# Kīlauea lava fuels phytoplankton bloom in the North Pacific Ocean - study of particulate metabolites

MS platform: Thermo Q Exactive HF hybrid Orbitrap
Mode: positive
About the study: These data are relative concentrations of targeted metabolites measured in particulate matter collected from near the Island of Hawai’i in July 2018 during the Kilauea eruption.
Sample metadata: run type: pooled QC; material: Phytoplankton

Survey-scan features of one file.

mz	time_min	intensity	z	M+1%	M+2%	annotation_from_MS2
161.0630	0.80	1.0e6	-	-	-
224.8760	0.80	9.2e5	-	-	-
268.8719	0.80	8.4e5	-	-	-
164.9205	0.81	9.1e6	-	-	-
201.1234	0.81	2.8e6	-	-	-
329.1344	0.81	1.8e6	1	16	-
206.1387	0.81	1.4e6	-	-	-	C9H20NO4+
282.8346	0.81	1.1e6	-	-	-
169.0721	0.82	1.2e6	-	-	-
130.0976	0.82	7.4e5	-	-	-
95.0496	0.83	2.0e6	-	-	-
212.1394	0.84	4.2e6	1	11	-	C10H18N3O2+
170.1175	0.84	2.7e6	1	9	-
251.9399	0.84	1.0e6	-	-	-
168.0961	0.85	1.9e6	-	-	-
142.9386	0.86	2.4e6	-	-	-
150.0774	0.86	1.8e6	-	-	-
228.9240	0.86	9.0e5	-	-	-
180.0730	0.86	8.4e5	-	-	-
160.1332	0.87	4.9e6	1	8	-
246.0973	0.87	3.5e6	1	13	-	C10H16NO6+
112.0509	0.87	1.8e6	-	-	-
268.0792	0.87	1.0e6	-	-	-
153.0738	0.87	1.6e7	1	8	-
193.0893	0.87	1.4e7	1	8	-
171.0843	0.87	1.4e7	1	7	-
204.1231	0.87	5.8e6	-	-	-
131.0704	0.87	3.3e6	-	-	-
95.0496	0.87	2.4e6	-	-	-
303.1551	0.87	1.4e6	-	-	-
307.0833	0.87	8.3e5	-	-	-
190.1438	0.87	7.8e5	-	-	-
154.0801	0.87	7.4e5	-	-	-
166.0863	0.88	6.9e6	-	-	-	C9H12NO2+
124.0398	0.88	4.9e6	-	-	-
133.0990	0.88	3.8e6	1	8	-
271.1289	0.88	3.1e6	-	-	-	C12H19N2O5+
158.1176	0.88	2.1e6	-	-	-
189.0759	0.88	1.7e6	-	-	-
329.1344	0.89	8.6e6	-	-	-
